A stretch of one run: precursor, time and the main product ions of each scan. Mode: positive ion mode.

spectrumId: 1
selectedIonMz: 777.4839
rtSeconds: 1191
Peak m/z           relative abundance
=====================================
197.083            80
238.968            74
254.956            95
256.977            100
257.975            51
270.990            54
274.992            59
389.248            82
438.289            57
563.368            63
583.389            67
679.453            46
737.505            56
760.558            80

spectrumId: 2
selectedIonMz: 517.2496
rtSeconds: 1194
Peak m/z           relative abundance
=====================================
201.091            7
205.057            8
270.088            8
271.076            9
287.124            9
445.287            16
457.243            8
472.271            12
473.284            17
481.240            7
499.253            100
500.265            12
515.289            16
515.361            34

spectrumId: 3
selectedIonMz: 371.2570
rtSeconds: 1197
Peak m/z           relative abundance
=====================================
97.088             8
136.110            55
137.124            9
149.132            6
150.128            8
170.092            6
221.209            33
232.211            7
260.198            29
261.206            12
315.193            6
326.270            7
353.258            100
354.263            24

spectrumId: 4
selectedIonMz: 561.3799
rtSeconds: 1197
Peak m/z           relative abundance
=====================================
101.068            10
157.105            13
231.927            11
281.164            10
282.272            32
299.293            12
310.323            28
327.679            10
377.230            15
522.232            18
559.125            67
559.385            21
559.438            24
559.519            100

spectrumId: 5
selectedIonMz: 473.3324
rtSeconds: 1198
Peak m/z           relative abundance
=====================================
100.098            17
153.046            12
162.092            11
175.972            13
213.131            13
233.186            14
261.110            14
311.183            13
347.186            12
412.254            12
435.299            13
458.126            12
471.331            100
471.412            14

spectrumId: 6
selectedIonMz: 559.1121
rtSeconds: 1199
Peak m/z           relative abundance
=====================================
223.065            76
225.048            80
227.040            74
268.999            29
277.177            44
285.006            55
286.016            32
287.020            32
301.056            53
357.066            100
519.284            30
521.256            52
522.255            42
557.263            35

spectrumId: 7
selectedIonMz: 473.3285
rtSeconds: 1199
Peak m/z           relative abundance
=====================================
131.008            21
151.063            19
208.888            22
209.078            24
211.147            20
213.125            19
217.107            37
225.127            31
237.121            26
305.149            20
305.254            23
367.023            29
471.333            100
471.408            25

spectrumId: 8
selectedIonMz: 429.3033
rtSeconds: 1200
Peak m/z           relative abundance
=====================================
128.074            20
128.939            18
177.169            20
185.118            19
221.194            18
234.139            19
238.092            19
298.168            100
301.182            20
371.284            19
382.227            47
426.418            22
427.215            18
427.304            98

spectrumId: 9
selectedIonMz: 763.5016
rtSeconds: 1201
Peak m/z           relative abundance
=====================================
168.109            77
175.135            73
339.211            67
380.235            69
400.255            70
409.270            61
409.767            73
447.294            100
467.801            62
496.839            65
505.329            72
554.361            62
679.446            78
760.549            74

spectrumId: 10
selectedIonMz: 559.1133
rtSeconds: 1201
Peak m/z           relative abundance
=====================================
165.004            56
225.053            76
235.037            54
244.082            52
277.177            70
327.186            69
328.205            55
356.071            90
357.058            100
499.233            52
500.257            58
517.253            61
521.230            97
522.247            97

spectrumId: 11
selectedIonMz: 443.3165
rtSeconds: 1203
Peak m/z           relative abundance
=====================================
107.085            65
131.003            36
185.110            39
207.028            35
223.118            46
251.033            100
265.193            54
312.182            79
313.182            81
328.978            35
382.228            47
396.241            49
423.291            53
441.307            74

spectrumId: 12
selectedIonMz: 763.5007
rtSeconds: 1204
Peak m/z           relative abundance
=====================================
175.131            72
226.953            69
341.198            54
389.254            58
409.258            73
438.288            100
583.398            66
612.910            70
621.414            55
702.139            53
737.522            58
744.506            64
759.529            54
760.874            76

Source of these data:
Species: Pseudoalteromonas sp. with Aspergillus fumigatus
MS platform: maXis
Study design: Six Pseudoalteromonas strains from octocorals were genome-sequenced and mined for biosynthetic gene clusters. Crude extracts from monocultures and from antimicrobial interactions with pathogens (S. aureus, E. coli, C. albicans, A. fumigatus) were analysed by LC-MS/MS molecular networking.
Medium: M1 agar
Extract: ethyl acetate
Strain: CO348
Treatment: co-culture with Aspergillus fumigatus
Study: Pseudoalteromonas sp. genome mining.
Repository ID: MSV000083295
